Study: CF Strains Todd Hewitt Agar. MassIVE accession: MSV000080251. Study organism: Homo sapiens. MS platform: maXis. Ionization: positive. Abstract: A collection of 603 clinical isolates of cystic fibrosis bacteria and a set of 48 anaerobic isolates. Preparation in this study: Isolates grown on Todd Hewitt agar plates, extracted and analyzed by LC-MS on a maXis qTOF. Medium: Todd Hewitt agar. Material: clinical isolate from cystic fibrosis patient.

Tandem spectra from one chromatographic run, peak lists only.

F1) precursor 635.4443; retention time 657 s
<mzs>81.0689 158.9646 165.8961 226.9466 242.0693 265.0316 353.1024 398.2592 402.2243 409.1785 467.3348 471.7588 521.3118 523.3186 524.3299 574.4240 574.5479 577.3657 579.3909 632.3994 633.4280 635.4440</mzs>
<intensities>5 4 4 10 4 4 4 5 4 8 4 4 14 30 5 6 4 6 5 6 73 100</intensities>

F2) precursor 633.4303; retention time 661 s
<mzs>158.9718 163.0743 169.0480 184.9251 196.0746 218.9198 226.9482 241.0708 274.2637 331.1620 334.4004 353.1074 394.2085 406.2344 409.1852 492.1574 521.3055 522.3105 523.3286 594.1699 631.3986 633.4302</mzs>
<intensities>23 14 15 14 12 19 25 18 12 13 13 14 13 13 15 14 51 23 33 14 22 100</intensities>

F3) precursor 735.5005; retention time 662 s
<mzs>165.0888 193.0858 202.1533 221.0789 226.9508 237.0720 239.0898 240.0937 257.1009 279.0871 294.1375 319.0622 362.9226 673.4600 675.4287 675.4740 675.5109 731.5275 732.5230 733.4805 733.9964 735.4996</mzs>
<intensities>8 14 6 5 12 10 35 6 22 6 5 5 5 10 6 10 9 9 14 31 8 100</intensities>

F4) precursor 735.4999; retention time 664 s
<mzs>164.0090 175.0327 183.2295 226.9483 226.9914 235.1714 237.0729 239.0935 240.0950 315.9955 324.1826 353.2211 383.3336 395.8976 430.9087 451.2238 465.3553 647.4154 675.4685 731.5284 733.4879 735.5021</mzs>
<intensities>19 11 13 13 9 9 21 29 15 9 9 10 9 9 10 9 9 17 10 16 42 100</intensities>

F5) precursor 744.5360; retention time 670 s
<mzs>164.0067 176.0635 182.0148 223.8271 233.0811 244.1380 270.9722 277.9441 307.1314 346.7701 379.8997 405.8387 577.5166 578.5148 599.4978 603.5503 630.4028 632.4634 699.4073 740.4868 742.5155 744.5422</mzs>
<intensities>9 9 11 9 9 10 23 9 9 10 9 9 12 10 9 13 17 9 9 18 39 100</intensities>

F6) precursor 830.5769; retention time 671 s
<mzs>87.0448 206.8929 218.9235 232.8993 290.1830 295.1106 322.9593 334.1624 352.1783 373.2574 387.1256 389.2406 468.2926 558.8455 577.0035 590.6350 692.5397 762.4979 770.5534 771.5580 828.5571 830.5749</mzs>
<intensities>4 4 5 4 4 5 5 14 5 5 5 4 4 5 4 5 4 9 13 7 9 100</intensities>

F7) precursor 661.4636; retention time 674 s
<mzs>56.0577 132.9846 158.9857 218.9132 226.9482 238.1096 252.8779 256.9691 270.2300 295.2026 312.1794 344.7681 387.2857 429.0076 477.3194 489.0501 489.3139 550.3202 550.3593 593.3431 659.6082 661.4714</mzs>
<intensities>12 13 13 20 26 14 13 11 13 12 13 14 11 12 23 12 16 12 12 12 12 100</intensities>

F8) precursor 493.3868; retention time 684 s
<mzs>82.9961 86.0978 90.9764 132.9825 157.9274 158.9648 162.0510 162.0738 176.0678 184.8894 224.1459 269.1357 270.1385 282.8813 286.9919 310.8408 381.2633 382.2658 383.2612 415.0015 490.2297 493.3853</mzs>
<intensities>16 20 25 11 12 13 13 12 28 40 13 25 12 11 15 20 54 20 12 13 11 100</intensities>

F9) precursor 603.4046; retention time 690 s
<mzs>98.0300 115.0790 135.0029 157.1065 158.9633 176.0635 186.1253 248.1210 298.9901 301.2103 311.0147 314.1075 321.1542 357.9627 409.2585 418.8086 486.8330 524.9615 566.4373 600.0742 601.5251 603.4015</mzs>
<intensities>22 19 20 18 21 21 19 19 19 23 22 19 18 18 21 18 18 18 21 21 45 100</intensities>

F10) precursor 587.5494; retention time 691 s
<mzs>123.1179 158.9626 162.9987 178.9039 184.8895 203.0592 216.9207 232.9175 254.8736 284.9075 286.9816 316.0658 352.9069 401.1911 401.4022 405.2828 421.0327 460.3389 487.4647 543.3705 585.5250 587.5473</mzs>
<intensities>6 11 5 7 7 5 14 8 6 10 5 5 6 5 6 5 6 6 6 6 11 100</intensities>

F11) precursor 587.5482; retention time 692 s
<mzs>53.9670 138.0664 147.0202 158.0220 177.0490 200.9512 209.1231 218.0094 226.8201 247.1633 250.9689 252.7924 278.1460 283.2620 342.8770 384.8014 401.1826 426.3597 459.3291 567.0659 585.5293 587.5485</mzs>
<intensities>5 11 6 6 8 8 6 6 6 6 6 6 6 6 6 7 6 6 6 6 7 100</intensities>

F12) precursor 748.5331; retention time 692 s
<mzs>176.0779 178.1069 184.8890 216.9268 217.9302 218.9262 251.0885 273.0016 402.2584 442.2831 554.4080 576.3872 577.3881 629.5222 678.9417 688.5115 690.5031 702.3963 703.4134 744.5279 745.5395 748.5339</mzs>
<intensities>13 11 12 17 12 12 15 13 12 11 14 12 15 11 11 36 17 20 20 35 28 100</intensities>

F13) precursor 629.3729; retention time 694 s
<mzs>158.9677 162.0481 184.8849 200.9511 215.1394 254.9683 259.9314 265.1850 266.9782 375.1987 430.9362 440.1933 441.2604 497.3004 498.2806 500.3462 550.8979 562.3274 573.3505 588.8959 610.4164 629.3707</mzs>
<intensities>5 5 5 5 7 5 6 5 5 6 5 8 7 6 5 6 5 6 6 6 5 100</intensities>

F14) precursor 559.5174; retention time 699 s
<mzs>90.9769 132.0788 139.1527 145.9354 175.0404 184.9772 190.9732 218.9178 220.9224 226.9553 226.9852 241.2491 287.8075 411.3244 420.9106 439.0345 469.3087 503.2777 515.3262 557.3525 557.5369 559.5159</mzs>
<intensities>16 9 10 11 10 11 14 19 9 9 11 9 9 9 9 9 9 10 15 10 11 100</intensities>

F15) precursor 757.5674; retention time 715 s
<mzs>162.0455 174.9401 200.1206 206.1440 216.9200 226.9496 247.0945 284.9103 298.9678 300.0791 305.7950 346.8749 380.2483 418.9460 565.4383 631.9982 645.4528 652.5781 686.6603 733.4922 737.8921 757.5680</mzs>
<intensities>10 8 10 10 14 11 8 9 8 9 8 10 9 8 8 11 11 9 8 9 9 100</intensities>

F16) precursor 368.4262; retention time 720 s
<mzs>90.9798 161.0258 174.0142 176.0646 183.1882 184.1650 184.2001 184.8902 259.1484 324.3202 349.3213 350.3140 368.4276</mzs>
<intensities>12 8 9 10 16 14 10 12 8 13 9 6 100</intensities>

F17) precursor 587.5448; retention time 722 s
<mzs>90.9764 95.0840 125.0707 134.0202 145.0859 158.9616 176.0642 176.0934 177.0530 216.9225 226.9479 248.9193 270.8310 344.7636 366.1924 371.2426 401.2854 436.9734 474.3018 562.9019 585.5078 587.5439</mzs>
<intensities>22 12 12 11 12 16 30 11 13 23 21 11 14 13 13 12 12 14 22 11 12 100</intensities>

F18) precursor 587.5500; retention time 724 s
<mzs>90.9760 107.0773 130.1555 131.1622 176.0662 216.9244 218.9264 223.1418 226.9509 256.9625 284.8348 296.2431 297.7951 301.2217 322.9176 461.0011 461.3298 474.3276 496.8025 529.4277 585.5640 587.5488</mzs>
<intensities>43 16 13 21 22 18 15 13 38 17 18 13 12 16 12 13 13 13 13 13 13 100</intensities>

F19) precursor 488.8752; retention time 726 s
<mzs>90.9752 150.9962 158.9659 176.0662 181.9466 216.9222 218.9152 226.9518 227.9612 257.1179 274.9552 296.2750 305.1654 305.2140 352.9039 353.8175 421.2316 433.0143 443.3089 450.3643 474.3943 485.7887</mzs>
<intensities>13 12 42 21 14 48 12 100 11 12 15 12 13 12 11 11 11 17 16 12 12 15</intensities>

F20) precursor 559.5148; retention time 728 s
<mzs>90.9766 116.1494 158.9678 162.0527 162.0729 175.0369 176.0641 184.8898 184.9709 216.9222 221.1459 226.9622 267.1010 270.9796 272.9941 280.9073 307.1444 515.3187 521.3704 554.9305 557.4857 559.5143</mzs>
<intensities>16 14 32 22 14 13 14 15 13 20 14 14 14 14 15 12 12 23 15 15 24 100</intensities>

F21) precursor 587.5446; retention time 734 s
<mzs>90.9791 140.0657 157.1208 158.9661 162.0553 179.0309 199.1315 216.9233 226.9465 309.2175 311.3501 312.8321 314.8535 318.3447 339.2233 345.7829 442.3334 566.3782 584.8831 585.4611 585.5131 587.5478</mzs>
<intensities>12 10 11 14 11 10 11 10 38 11 11 10 13 10 13 11 11 13 15 10 15 100</intensities>

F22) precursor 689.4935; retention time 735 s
<mzs>80.9510 90.9733 107.9710 158.0190 176.0694 177.0547 190.9750 216.9216 226.9528 233.0803 247.1157 252.8770 298.0534 350.9958 391.2534 420.8880 466.2446 564.7327 577.3750 577.5072 686.4329 689.4915</mzs>
<intensities>8 8 8 8 15 8 8 13 27 9 8 8 8 9 8 13 9 8 25 9 9 100</intensities>

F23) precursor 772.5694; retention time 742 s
<mzs>87.0467 124.9311 144.9189 150.9781 176.0703 216.9265 226.9540 231.9932 265.2569 266.1026 298.0756 321.8672 362.9295 364.9471 366.0645 391.2797 392.2833 412.9831 467.1578 568.9668 575.4434 772.5710</mzs>
<intensities>14 13 12 12 11 30 39 14 11 12 12 15 21 12 11 25 17 14 13 14 13 100</intensities>

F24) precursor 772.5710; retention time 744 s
<mzs>158.9627 200.9600 207.1332 226.9493 251.8961 312.9003 335.2201 336.2182 362.9357 368.9837 380.8309 391.0077 391.2796 392.2784 401.9442 412.2804 430.9124 463.8338 487.7547 502.8808 769.6346 772.5699</mzs>
<intensities>21 13 15 28 17 18 24 18 14 15 17 13 18 24 16 15 35 14 19 14 15 100</intensities>

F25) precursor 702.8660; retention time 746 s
<mzs>136.1161 158.9636 163.8678 176.0676 200.9600 208.1959 216.9175 226.9504 243.9396 244.9652 325.2174 403.2003 423.8600 482.3997 487.5129 508.3024 551.0203 557.2863 573.4276 660.9801 698.9505 699.4618</mzs>
<intensities>13 13 12 12 14 12 14 100 14 13 13 16 12 14 12 12 14 13 12 15 12 14</intensities>

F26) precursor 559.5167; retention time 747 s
<mzs>87.0411 90.9776 98.0753 132.9825 148.0322 158.9645 162.0562 216.9246 224.1429 226.9509 284.8104 286.9144 292.2287 327.9263 422.8828 423.1649 426.1266 495.9819 524.3288 557.2726 557.5794 559.5199</mzs>
<intensities>11 12 10 9 9 34 10 32 9 25 8 8 9 9 9 10 10 8 11 10 10 100</intensities>

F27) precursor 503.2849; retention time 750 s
<mzs>125.9715 162.0572 168.0661 170.9649 172.0348 175.0348 176.0763 177.1277 184.8877 216.9232 228.9581 270.9804 313.1794 358.9881 360.9909 371.1641 446.8684 457.2801 485.4545 501.1770 501.2348 503.2853</mzs>
<intensities>10 16 12 16 11 11 11 10 25 11 13 11 12 11 12 12 11 26 14 11 12 100</intensities>

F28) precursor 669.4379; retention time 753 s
<mzs>88.0456 117.9393 158.9649 160.0354 162.0434 169.0539 175.1483 176.0643 224.0626 226.9506 226.9942 227.9523 228.9121 239.0496 270.9695 271.9882 336.9294 475.3009 646.4269 647.4457 667.5901 669.4331</mzs>
<intensities>13 13 29 14 11 15 12 21 13 43 12 12 12 11 12 14 14 13 13 14 15 100</intensities>

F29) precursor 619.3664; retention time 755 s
<mzs>90.9755 158.9675 176.0646 184.8986 198.9525 216.9192 217.0828 218.9173 226.9545 250.1506 267.0043 280.1755 311.0702 385.0742 413.2043 429.1677 469.0163 553.8181 561.3192 616.4479 617.5870 619.3647</mzs>
<intensities>26 20 26 14 14 12 13 22 16 13 12 12 13 13 12 15 16 15 15 21 18 100</intensities>

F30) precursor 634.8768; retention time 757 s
<mzs>90.9801 148.9335 158.9635 158.9861 162.0511 176.0725 181.9484 190.9103 216.9226 226.9534 282.1534 298.1344 311.9345 327.3512 362.9719 363.0628 430.9174 516.9814 573.3624 631.4073 632.3882 632.5157</mzs>
<intensities>14 14 18 15 14 19 13 12 14 100 14 13 12 15 12 13 16 12 13 12 14 11</intensities>

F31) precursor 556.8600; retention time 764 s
<mzs>82.9416 90.9783 107.0788 146.0673 162.0482 189.0466 208.8905 215.0289 216.9258 218.9132 226.9484 240.1600 285.0986 288.1208 290.1151 298.9747 335.2925 352.8082 352.8917 411.2190 420.8733 553.8554</mzs>
<intensities>23 47 30 28 40 25 22 26 44 32 100 28 21 23 34 21 22 21 27 26 23 28</intensities>

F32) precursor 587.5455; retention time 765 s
<mzs>97.0991 158.9579 162.0455 175.0347 176.0658 177.0446 184.8957 199.1271 210.0814 216.9196 226.9559 258.0695 261.1058 283.0177 294.9325 366.9770 377.8758 460.3372 520.0529 567.4396 584.4998 587.5437</mzs>
<intensities>10 9 9 9 9 10 9 10 10 18 20 9 9 11 12 10 15 11 11 12 11 100</intensities>

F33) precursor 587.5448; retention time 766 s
<mzs>82.9451 90.9754 120.9851 122.9831 158.9722 177.0603 184.8901 200.9594 202.1814 203.2145 216.9236 226.9186 226.9520 282.2888 310.2990 324.0453 340.3780 411.3230 491.5317 517.3631 585.4516 587.5491</mzs>
<intensities>11 8 8 8 9 9 8 8 8 9 13 9 10 13 9 8 8 8 9 8 8 100</intensities>

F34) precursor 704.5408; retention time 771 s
<mzs>162.0452 175.8954 226.9529 228.1070 286.1406 286.1671 287.1488 297.2010 304.1481 304.2423 305.1549 322.1649 350.1581 362.9265 362.9582 389.2155 434.3015 463.2763 533.3964 574.3948 591.3842 702.0012</mzs>
<intensities>28 29 59 33 43 49 37 28 78 34 36 100 50 31 32 29 34 38 36 28 30 29</intensities>

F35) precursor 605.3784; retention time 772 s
<mzs>157.1231 242.9210 243.9321 333.1941 366.0016 411.2760 451.3718 458.0609 459.4873 473.3066 521.0264 521.1761 537.3995 537.5036 538.3911 539.3994 564.9828 585.5317 594.1301 602.3863 602.4595 603.4044</mzs>
<intensities>15 17 15 19 10 16 12 10 17 11 16 16 100 15 61 57 15 11 13 13 10 90</intensities>

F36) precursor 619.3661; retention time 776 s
<mzs>87.0465 158.9654 175.0426 181.1131 205.1205 210.0871 227.9560 231.0005 242.9527 247.2381 297.2790 329.0243 379.0087 383.8579 431.0103 443.2042 455.3306 550.4033 578.3353 616.5773 617.4061 619.3674</mzs>
<intensities>23 14 12 12 13 12 16 13 13 12 12 14 12 15 13 15 12 12 13 18 16 100</intensities>

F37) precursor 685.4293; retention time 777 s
<mzs>108.1360 115.1101 158.9610 175.0304 200.9527 203.0265 206.8941 216.9230 243.9377 273.0196 282.9023 344.8643 371.9384 379.8547 411.8493 462.8886 484.9537 605.0272 638.2369 681.7426 683.5582 685.4282</mzs>
<intensities>17 12 16 15 16 12 14 12 12 13 14 13 13 14 15 13 13 13 15 13 12 100</intensities>

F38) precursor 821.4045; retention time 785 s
<mzs>133.1100 145.0688 155.1221 156.1343 157.0756 158.1003 158.1587 160.0871 160.1047 203.1203 258.9601 296.9420 336.9198 420.8873 505.9133 551.3483 685.4316 685.5563 686.4318 687.4292 688.4418 692.7394</mzs>
<intensities>7 7 9 7 7 15 9 8 7 7 7 9 7 9 8 7 100 15 45 11 10 7</intensities>

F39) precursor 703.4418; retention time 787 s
<mzs>107.9653 140.9685 158.9624 194.0370 226.9516 286.1565 296.9204 298.0233 305.1556 322.8800 362.9287 371.0247 403.2435 434.3013 464.8907 495.2670 551.3254 583.3948 607.3832 663.4487 669.9171 701.4067</mzs>
<intensities>15 13 18 15 100 15 14 26 15 15 18 16 16 15 15 32 25 13 49 53 17 27</intensities>

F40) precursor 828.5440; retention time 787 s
<mzs>124.0870 124.0956 163.0948 165.1143 166.0972 167.1014 170.0941 226.9509 275.9490 284.9137 507.8489 537.3918 551.3133 553.3830 556.8536 557.7828 568.0553 663.4492 685.4277 686.4376 762.4999 826.5355</mzs>
<intensities>15 31 11 26 100 26 13 37 17 13 11 12 12 21 12 11 13 23 20 19 29 12</intensities>

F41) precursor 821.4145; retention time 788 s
<mzs>112.0772 141.0540 148.0856 156.1159 157.0813 158.0989 158.1566 159.1867 162.1069 185.8979 226.9498 329.0941 352.9001 415.9217 420.8981 475.0630 608.8873 685.4383 685.5529 686.3418 686.4391 687.4457</mzs>
<intensities>7 7 7 6 9 11 7 7 8 7 17 6 11 6 11 7 6 100 7 7 68 13</intensities>
